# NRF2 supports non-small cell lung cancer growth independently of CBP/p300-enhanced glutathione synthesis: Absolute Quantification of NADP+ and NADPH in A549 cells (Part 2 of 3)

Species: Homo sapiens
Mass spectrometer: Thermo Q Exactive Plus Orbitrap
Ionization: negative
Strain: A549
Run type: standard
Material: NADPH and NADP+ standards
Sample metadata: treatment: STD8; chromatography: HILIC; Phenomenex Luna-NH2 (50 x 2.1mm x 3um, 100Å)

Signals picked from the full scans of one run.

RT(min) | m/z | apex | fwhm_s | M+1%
0.72 | 60.020 | 6.4e4 | 2 | -
0.72 | 166.994 | 4.1e4 | 3 | -
0.72 | 141.033 | 3.8e4 | 2 | -
0.72 | 215.995 | 3.3e4 | 2 | -
0.72 | 98.025 | 3.0e4 | 5 | -
0.73 | 83.025 | 8.6e5 | 5 | -
0.73 | 133.051 | 7.3e4 | 15 | -
0.73 | 597.945 | 2.6e4 | 2 | -
0.73 | 606.986 | 2.6e4 | 2 | -
0.73 | 110.976 | 6.2e4 | 8 | -
0.73 | 62.986 | 4.5e4 | 13 | -
0.73 | 523.021 | 2.7e4 | 3 | -
0.74 | 621.002 | 1.7e5 | 13 | -
0.74 | 60.020 | 1.0e5 | 3 | -
0.74 | 217.030 | 5.0e4 | 9 | -
0.74 | 172.108 | 4.3e4 | 13 | -
0.74 | 117.056 | 3.5e4 | 11 | -
0.74 | 85.030 | 2.6e4 | 6 | -
0.74 | 82.954 | 1.5e5 | 10 | -
0.74 | 147.066 | 4.1e4 | 5 | -
0.74 | 186.113 | 4.1e4 | 17 | -
0.74 | 130.088 | 3.1e4 | 3 | -
0.74 | 143.035 | 2.9e4 | 4 | -
0.74 | 84.029 | 2.8e4 | 5 | -
0.75 | 213.056 | 1.3e5 | 4 | -
0.75 | 216.970 | 4.4e4 | 2 | -
0.75 | 155.021 | 4.2e4 | 5 | -
0.75 | 360.017 | 3.8e4 | 9 | -
0.75 | 480.957 | 3.5e4 | 12 | -
0.75 | 468.286 | 3.5e4 | 14 | -
0.75 | 172.066 | 4.9e4 | 11 | -
0.76 | 63.993 | 1.0e5 | 12 | -
0.76 | 229.154 | 2.7e4 | 2 | -
0.77 | 181.992 | 1.1e5 | 8 | -
0.77 | 88.041 | 3.4e4 | 7 | -
0.77 | 89.015 | 2.7e4 | 2 | -
0.77 | 603.961 | 5.1e4 | 8 | -
0.77 | 565.968 | 4.9e4 | 6 | -
0.77 | 703.004 | 4.1e4 | 7 | -
0.77 | 627.922 | 2.9e4 | 3 | -
0.77 | 172.054 | 2.9e4 | 5 | -
0.78 | 141.031 | 3.8e4 | 3 | -
0.78 | 172.117 | 3.5e4 | 4 | -
0.78 | 645.967 | 2.9e4 | 5 | -
0.78 | 656.943 | 3.8e4 | 2 | -
0.78 | 539.323 | 3.0e4 | 4 | -
0.79 | 76.970 | 2.5e5 | 5 | -
0.79 | 305.082 | 2.1e5 | 11 | -
0.79 | 60.020 | 6.1e4 | 2 | -
0.79 | 615.942 | 4.0e4 | 4 | -
0.80 | 217.035 | 4.1e4 | 9 | -
0.80 | 172.067 | 4.0e4 | 5 | -
0.80 | 143.992 | 3.1e4 | 10 | -
0.80 | 726.966 | 6.6e4 | 15 | -
0.80 | 60.020 | 6.0e4 | 3 | -
0.80 | 271.061 | 5.9e4 | 12 | -
0.80 | 306.085 | 5.4e4 | 8 | -
0.80 | 146.966 | 4.8e4 | 13 | -
0.80 | 662.908 | 3.7e4 | 4 | -
0.80 | 250.145 | 3.0e4 | 3 | -
0.80 | 201.979 | 2.9e4 | 7 | -
0.80 | 215.995 | 2.9e4 | 5 | -
0.81 | 83.025 | 5.5e5 | 3 | -
0.81 | 76.970 | 2.5e5 | 1 | -
0.81 | 200.110 | 3.7e4 | 2 | -
0.81 | 641.955 | 3.3e4 | 8 | -
0.81 | 141.012 | 3.5e5 | 7 | -
0.82 | 83.025 | 5.3e5 | 5 | -
0.82 | 635.940 | 3.0e4 | 2 | -
0.82 | 330.947 | 2.9e4 | 4 | -
0.82 | 132.996 | 2.9e4 | 5 | -
0.82 | 272.089 | 2.6e4 | 7 | -
0.83 | 172.101 | 1.0e5 | 6 | -
0.83 | 172.111 | 4.9e4 | 10 | -
0.83 | 203.030 | 2.9e4 | 11 | -
0.84 | 80.917 | 9.5e4 | 26 | -
0.84 | 311.100 | 3.1e4 | 4 | -
0.84 | 627.924 | 3.0e4 | 3 | -
0.84 | 213.150 | 2.8e4 | 4 | -
0.85 | 313.931 | 5.1e4 | 16 | -
0.85 | 156.063 | 5.1e4 | 5 | -
0.85 | 656.943 | 3.3e4 | 4 | -
0.85 | 371.120 | 4.0e4 | 3 | -
0.85 | 577.949 | 3.8e4 | 2 | -
0.85 | 149.046 | 3.1e4 | 9 | -
0.85 | 606.969 | 2.9e4 | 3 | -
0.85 | 169.977 | 2.6e4 | 3 | -
0.86 | 94.981 | 8.7e5 | 3 | -
0.86 | 73.030 | 5.7e5 | 3 | -
0.86 | 235.953 | 1.7e5 | 18 | -
0.86 | 627.019 | 6.9e4 | 17 | -
0.86 | 247.041 | 5.7e4 | 11 | -
0.86 | 574.994 | 5.5e4 | 16 | -
0.86 | 600.954 | 4.8e4 | 11 | -
0.86 | 141.006 | 4.5e4 | 4 | -
0.86 | 216.982 | 4.2e4 | 3 | -
0.86 | 509.022 | 4.1e4 | 29 | -
0.86 | 288.909 | 3.7e4 | 30 | -
0.86 | 149.061 | 3.2e4 | 6 | -
0.86 | 98.972 | 3.2e4 | 17 | -
0.86 | 531.000 | 2.9e4 | 15 | -
0.86 | 236.953 | 2.8e4 | 6 | -
0.86 | 76.970 | 2.9e5 | 4 | -
0.86 | 387.027 | 9.6e4 | 19 | -
0.86 | 427.019 | 8.9e4 | 19 | -
0.86 | 116.026 | 5.5e4 | 14 | -
0.86 | 188.036 | 4.6e4 | 43 | -
0.86 | 214.969 | 3.9e4 | 33 | -
0.86 | 200.110 | 3.7e4 | 2 | -
0.86 | 352.929 | 3.4e4 | 16 | -
0.86 | 553.339 | 2.8e4 | 12 | -
0.87 | 172.081 | 5.2e5 | 12 | -
0.87 | 157.054 | 8.8e4 | 12 | -
0.87 | 732.984 | 3.4e4 | 15 | -
0.88 | 172.105 | 7.0e4 | 5 | -
0.88 | 546.019 | 4.3e4 | 8 | -
0.88 | 210.062 | 2.9e4 | 10 | -
0.88 | 155.947 | 7.2e5 | 8 | -
0.88 | 650.980 | 9.6e4 | 21 | -
0.88 | 174.059 | 3.0e4 | 3 | -
0.89 | 584.951 | 3.1e4 | 4 | -
0.89 | 808.969 | 2.6e4 | 4 | -
0.89 | 192.911 | 4.4e4 | 13 | -
0.89 | 253.144 | 3.2e4 | 2 | -
0.89 | 161.046 | 3.0e4 | 16 | -
0.90 | 304.141 | 3.7e4 | 13 | -
0.90 | 340.203 | 3.4e4 | 5 | -
0.90 | 310.956 | 3.2e4 | 6 | -
0.90 | 234.928 | 2.6e4 | 5 | -
0.90 | 155.002 | 2.1e5 | 4 | -
0.90 | 410.988 | 1.4e5 | 26 | -
0.90 | 176.895 | 1.2e5 | 47 | -
0.90 | 154.942 | 5.9e4 | 5 | -
0.90 | 202.030 | 5.5e4 | 3 | -
0.90 | 469.029 | 5.4e4 | 13 | -
0.90 | 154.954 | 4.3e4 | 11 | -
0.90 | 269.213 | 3.5e4 | 12 | -
0.90 | 214.146 | 2.9e4 | 3 | -
0.90 | 238.994 | 2.6e4 | 2 | -
0.91 | 73.030 | 5.9e5 | 4 | -
0.91 | 76.970 | 3.1e5 | 3 | -
0.91 | 568.977 | 1.7e5 | 23 | -
0.91 | 141.029 | 6.1e4 | 6 | -
0.91 | 156.063 | 5.5e4 | 3 | -
0.91 | 512.331 | 4.0e4 | 27 | -
0.91 | 142.975 | 3.3e4 | 2 | -
0.91 | 211.065 | 3.2e4 | 13 | -
0.91 | 365.267 | 3.0e4 | 17 | -
0.91 | 674.940 | 2.6e4 | 3 | -
0.91 | 234.976 | 1.0e5 | 29 | -
0.91 | 330.947 | 3.5e4 | 20 | -
0.91 | 624.914 | 2.6e4 | 4 | -
0.92 | 172.065 | 5.6e4 | 7 | -
0.92 | 141.000 | 4.8e4 | 7 | -
0.93 | 94.981 | 8.8e5 | 3 | -
0.93 | 177.963 | 9.9e4 | 42 | -
0.93 | 229.050 | 9.0e4 | 4 | -
0.93 | 214.914 | 3.6e4 | 32 | -
0.93 | 253.217 | 3.4e4 | 12 | -
0.93 | 302.170 | 3.1e4 | 10 | -
0.93 | 650.927 | 3.0e4 | 4 | -
0.93 | 216.971 | 3.6e4 | 6 | -
0.93 | 209.046 | 2.8e4 | 6 | -
0.93 | 274.881 | 2.6e4 | 3 | -
0.94 | 433.296 | 5.1e4 | 16 | -
0.94 | 574.966 | 3.2e4 | 5 | -
0.94 | 286.912 | 8.6e4 | 23 | -
0.94 | 216.982 | 7.9e4 | 10 | -
0.94 | 119.017 | 5.3e4 | 26 | -
0.94 | 585.008 | 3.9e4 | 26 | -
0.94 | 537.344 | 3.4e4 | 12 | -
0.94 | 177.047 | 3.2e4 | 2 | -
0.94 | 144.025 | 3.0e4 | 13 | -
0.94 | 236.166 | 2.7e4 | 12 | -
0.95 | 217.027 | 4.6e4 | 11 | -
0.95 | 250.145 | 3.0e4 | 22 | -
0.95 | 325.184 | 2.1e5 | 43 | -
0.95 | 156.052 | 6.1e4 | 5 | -
0.95 | 336.898 | 3.7e4 | 18 | -
0.95 | 241.171 | 3.3e4 | 7 | -
0.95 | 96.978 | 2.7e4 | 2 | -
0.96 | 272.883 | 1.0e5 | 62 | -
0.96 | 60.020 | 6.9e4 | 3 | -
0.96 | 209.934 | 4.9e4 | 30 | -
0.96 | 340.204 | 2.7e4 | 4 | -
0.96 | 311.169 | 2.4e5 | 51 | -
0.96 | 172.108 | 6.1e4 | 4 | -
0.96 | 199.107 | 4.6e4 | 12 | -
0.96 | 668.925 | 3.3e4 | 16 | -
0.96 | 159.093 | 2.7e4 | 16 | -
0.97 | 117.929 | 6.0e4 | 40 | -
0.97 | 524.983 | 3.5e4 | 4 | -
0.97 | 215.995 | 2.7e4 | 4 | -
0.97 | 287.151 | 2.7e4 | 5 | -
0.97 | 116.929 | 4.4e5 | 24 | -
0.97 | 141.012 | 4.2e5 | 14 | -
0.97 | 193.054 | 1.6e5 | 54 | -
0.97 | 156.063 | 4.7e4 | 4 | -
0.97 | 66.012 | 3.7e4 | 14 | -
0.98 | 94.981 | 9.3e5 | 4 | -
